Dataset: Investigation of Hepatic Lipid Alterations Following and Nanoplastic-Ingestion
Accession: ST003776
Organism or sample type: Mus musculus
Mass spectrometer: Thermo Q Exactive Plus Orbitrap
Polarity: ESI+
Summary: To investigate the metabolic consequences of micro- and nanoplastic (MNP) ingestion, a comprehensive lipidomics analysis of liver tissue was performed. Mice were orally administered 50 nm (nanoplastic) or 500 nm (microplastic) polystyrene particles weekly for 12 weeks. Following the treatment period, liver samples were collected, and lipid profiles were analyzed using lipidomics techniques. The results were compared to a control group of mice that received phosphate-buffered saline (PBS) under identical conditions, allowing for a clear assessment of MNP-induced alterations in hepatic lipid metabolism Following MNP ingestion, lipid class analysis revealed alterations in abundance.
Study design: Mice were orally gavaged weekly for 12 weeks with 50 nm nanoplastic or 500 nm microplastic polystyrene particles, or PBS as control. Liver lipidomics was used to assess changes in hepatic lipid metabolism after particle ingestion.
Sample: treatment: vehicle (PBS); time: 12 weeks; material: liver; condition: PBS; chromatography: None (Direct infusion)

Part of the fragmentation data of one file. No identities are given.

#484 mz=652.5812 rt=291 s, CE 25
[67.055,304]
[87.045,342]
[89.060,1634]
[125.015,630]
[133.086,995]
[179.062,609]
[199.133,443]
[207.057,972]
[215.128,379]
[220.089,782]
[238.099,9999]
[309.278,1506]

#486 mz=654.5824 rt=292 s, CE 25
[58.066,437]
[67.055,383]
[81.071,497]
[87.045,442]
[89.060,1138]
[95.086,333]
[119.086,1031]
[123.117,374]
[127.012,565]
[133.086,658]
[181.059,521]
[199.133,647]
[202.107,310]
[209.054,873]
[215.128,677]
[222.086,700]
[238.099,1443]
[239.102,1130]
[240.096,9999]
[311.294,935]
[369.351,1429]
[437.193,662]

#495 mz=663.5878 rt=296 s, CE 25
[57.071,1380]
[327.077,1761]
[383.140,4774]
[439.202,6780]
[495.265,9999]
[551.327,6767]
[607.390,3587]

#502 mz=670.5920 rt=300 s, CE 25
[89.060,411]
[119.086,1374]
[199.133,738]
[215.128,368]
[256.263,9999]
[256.299,526]
[283.263,549]
[653.441,595]

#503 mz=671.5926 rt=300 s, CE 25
[67.055,336]
[81.071,314]
[87.045,391]
[89.060,977]
[105.070,329]
[119.086,1826]
[120.089,420]
[123.117,392]
[133.086,520]
[199.133,1067]
[200.136,326]
[202.107,373]
[215.128,842]
[256.263,9999]
[256.300,569]
[257.259,1446]
[257.267,6533]
[257.303,377]
[283.263,524]
[284.266,408]
[437.193,341]
[654.444,1006]

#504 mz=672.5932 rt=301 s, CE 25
[89.060,350]
[258.279,9999]

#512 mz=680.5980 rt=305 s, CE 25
[57.071,466]
[327.078,331]
[383.140,1727]
[439.203,3879]
[495.265,5288]
[551.328,4018]
[607.390,3576]
[663.453,9999]

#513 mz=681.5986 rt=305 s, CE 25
[57.071,458]
[89.060,516]
[119.086,962]
[215.128,369]
[383.140,741]
[384.144,807]
[439.203,1409]
[440.206,2251]
[495.265,1446]
[496.269,3606]
[551.328,819]
[552.331,3134]
[607.390,402]
[608.394,3257]
[664.456,9999]

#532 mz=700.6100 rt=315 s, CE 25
[87.045,371]
[89.060,838]
[119.086,413]
[133.086,499]
[186.222,2717]
[199.133,1523]
[215.128,978]
[286.274,622]
[286.310,9999]

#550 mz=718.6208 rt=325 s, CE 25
[86.097,1077]
[125.000,464]
[184.073,9999]
[577.518,332]

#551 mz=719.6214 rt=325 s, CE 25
[86.097,1002]
[125.000,440]
[184.073,9999]
[185.077,1488]
[578.522,380]

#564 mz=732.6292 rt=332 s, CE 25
[86.097,969]
[125.000,429]
[184.073,9999]
[215.128,398]

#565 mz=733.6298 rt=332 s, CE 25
[86.097,944]
[89.060,350]
[125.000,460]
[184.073,9999]
[185.077,1442]
[215.128,419]

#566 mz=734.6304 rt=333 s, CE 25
[86.097,972]
[89.060,319]
[125.000,445]
[184.073,9999]
[215.128,659]

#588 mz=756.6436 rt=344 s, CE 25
[86.097,1048]
[125.000,478]
[184.073,9999]

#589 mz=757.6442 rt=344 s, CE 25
[86.097,1011]
[125.000,505]
[184.073,9999]
[185.077,1291]
[215.128,316]

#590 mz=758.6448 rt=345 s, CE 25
[86.097,984]
[125.000,448]
[184.073,9999]

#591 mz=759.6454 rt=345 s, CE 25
[86.097,1039]
[125.000,511]
[184.073,9999]
[185.076,1294]

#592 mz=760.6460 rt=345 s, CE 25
[86.097,1077]
[125.000,478]
[184.073,9999]
[185.076,307]

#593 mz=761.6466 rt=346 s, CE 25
[86.097,1027]
[125.000,511]
[184.073,9999]
[185.076,1418]

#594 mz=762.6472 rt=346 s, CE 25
[86.097,1058]
[125.000,504]
[184.073,9999]
[185.076,2262]
[186.077,898]
[621.486,500]

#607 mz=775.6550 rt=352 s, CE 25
[87.045,377]
[89.060,939]
[113.108,9999]
[133.086,528]
[184.073,2314]
[185.077,341]
[199.133,616]
[202.107,316]
[215.128,1169]
[216.131,328]

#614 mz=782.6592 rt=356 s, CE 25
[86.097,1099]
[125.000,510]
[184.073,9999]

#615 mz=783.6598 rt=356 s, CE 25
[86.097,1158]
[125.000,616]
[184.073,9999]
[185.076,1241]

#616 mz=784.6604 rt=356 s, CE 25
[86.097,1119]
[125.000,550]
[184.073,9999]
[185.076,472]

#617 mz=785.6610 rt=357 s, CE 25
[60.082,302]
[86.097,1168]
[125.000,582]
[184.073,9999]
[185.076,1374]

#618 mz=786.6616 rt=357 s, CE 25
[86.097,1034]
[125.000,499]
[184.073,9999]

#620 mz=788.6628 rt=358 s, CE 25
[60.082,301]
[86.097,1122]
[125.000,559]
[184.073,9999]
[185.076,967]
[788.664,476]

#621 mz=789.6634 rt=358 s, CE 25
[86.097,1063]
[89.060,322]
[125.000,525]
[184.073,9999]
[185.077,1737]
[186.077,451]
[199.133,446]
[215.128,391]
[789.669,457]

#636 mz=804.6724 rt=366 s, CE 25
[86.097,1841]
[89.060,464]
[125.000,530]
[146.982,1120]
[184.073,9999]
[199.133,496]
[215.128,451]
[621.485,1697]
[745.477,482]

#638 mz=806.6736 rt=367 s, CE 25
[86.097,1233]
[125.000,594]
[184.073,9999]

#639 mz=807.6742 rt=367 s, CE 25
[86.097,1209]
[125.000,577]
[184.073,9999]
[185.076,1171]

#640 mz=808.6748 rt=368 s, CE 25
[86.097,1321]
[125.000,627]
[184.073,9999]
[185.076,447]

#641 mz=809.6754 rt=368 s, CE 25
[86.097,1149]
[125.000,562]
[184.073,9999]
[185.076,1337]

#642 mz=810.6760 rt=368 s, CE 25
[86.097,1211]
[125.000,579]
[184.073,9999]

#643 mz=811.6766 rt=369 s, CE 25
[60.082,323]
[86.097,1318]
[125.000,656]
[184.073,9999]
[185.076,1210]

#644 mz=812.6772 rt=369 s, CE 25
[86.097,1182]
[125.000,562]
[184.073,9999]
[185.076,799]
[341.304,317]
[627.533,670]

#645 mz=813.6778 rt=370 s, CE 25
[86.097,1037]
[125.000,527]
[184.073,9999]
[185.076,884]
[628.537,630]
[813.681,1538]

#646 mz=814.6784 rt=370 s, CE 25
[86.097,1097]
[125.000,509]
[184.073,9999]
[185.077,1049]
[215.128,315]

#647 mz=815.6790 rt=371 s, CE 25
[86.097,1022]
[125.000,468]
[184.073,9999]
[185.077,659]
[199.133,322]
[215.128,371]

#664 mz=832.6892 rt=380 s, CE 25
[86.097,1393]
[125.000,618]
[184.073,9999]

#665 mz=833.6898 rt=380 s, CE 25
[86.097,1273]
[125.000,575]
[184.073,9999]
[185.077,1092]
[199.133,369]
[215.128,340]

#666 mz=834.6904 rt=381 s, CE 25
[86.097,1247]
[125.000,584]
[184.073,9999]

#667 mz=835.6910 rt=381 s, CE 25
[86.097,1218]
[125.000,613]
[184.073,9999]
[185.077,1194]

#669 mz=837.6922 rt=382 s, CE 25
[67.055,435]
[71.086,315]
[81.070,436]
[86.097,1241]
[89.060,488]
[95.086,385]
[109.101,327]
[125.000,586]
[174.185,798]
[184.073,9999]
[185.077,1395]
[199.133,641]
[215.128,744]
[652.537,2001]

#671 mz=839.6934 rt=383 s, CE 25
[86.097,362]
[89.060,508]
[184.073,3318]
[185.077,396]
[199.133,674]
[215.128,1076]
[425.136,2876]
[453.167,9999]
[579.534,402]

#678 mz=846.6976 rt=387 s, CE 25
[69.034,385]
[107.086,428]
[119.086,9999]
[129.055,334]
[135.080,3061]
[281.138,629]
[415.211,5429]
[432.237,3852]
[549.487,312]
[573.487,366]
[575.503,541]

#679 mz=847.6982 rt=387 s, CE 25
[69.034,448]
[107.086,442]
[119.086,9999]
[120.089,2231]
[129.055,362]
[135.080,3095]
[136.084,706]
[147.065,310]
[281.138,549]
[415.211,3396]
[416.214,3388]
[432.237,2539]
[433.241,2428]
[574.490,308]
[576.506,484]

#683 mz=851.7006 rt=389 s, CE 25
[437.192,9999]
[577.518,340]
[578.521,791]

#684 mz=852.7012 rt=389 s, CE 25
[437.193,9950]
[438.196,9999]
[578.522,516]
[579.525,622]

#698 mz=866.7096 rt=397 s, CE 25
[89.060,386]
[184.073,415]
[199.133,435]
[215.128,640]
[453.167,9999]

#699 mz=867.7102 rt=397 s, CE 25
[453.167,9999]

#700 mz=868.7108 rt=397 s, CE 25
[453.167,9999]
[454.170,9940]

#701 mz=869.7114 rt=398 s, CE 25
[453.167,4189]
[454.170,6396]
[455.168,9999]

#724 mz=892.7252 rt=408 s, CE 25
[67.055,413]
[81.071,486]
[89.060,747]
[95.086,445]
[109.102,384]
[133.086,393]
[199.133,808]
[215.128,798]
[230.248,9999]
[309.278,352]

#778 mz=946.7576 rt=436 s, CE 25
[69.034,409]
[107.086,523]
[119.086,9999]
[129.055,358]
[135.080,3308]
[147.065,317]
[281.138,594]
[415.211,6142]
[432.238,3745]

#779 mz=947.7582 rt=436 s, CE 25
[69.034,456]
[107.086,495]
[119.086,9999]
[120.089,1964]
[129.055,370]
[135.080,3176]
[136.084,625]
[281.138,555]
[415.211,4362]
[416.214,3354]
[432.238,2671]
[433.241,2092]

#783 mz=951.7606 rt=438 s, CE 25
[437.193,9999]

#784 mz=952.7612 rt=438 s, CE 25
[437.193,9999]
[438.196,7885]

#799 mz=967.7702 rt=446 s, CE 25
[453.167,9999]

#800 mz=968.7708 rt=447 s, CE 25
[199.133,334]
[215.128,421]
[453.167,9999]
[454.170,7758]

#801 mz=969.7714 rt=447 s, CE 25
[89.061,424]
[113.108,807]
[199.133,661]
[215.128,715]
[453.167,9999]
[454.170,8178]
[455.165,6118]

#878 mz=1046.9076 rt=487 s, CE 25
[73.029,307]
[89.006,1914]
[115.021,1781]
[143.016,9999]
[161.027,789]
[329.214,2773]
[515.413,8027]
[532.439,4475]
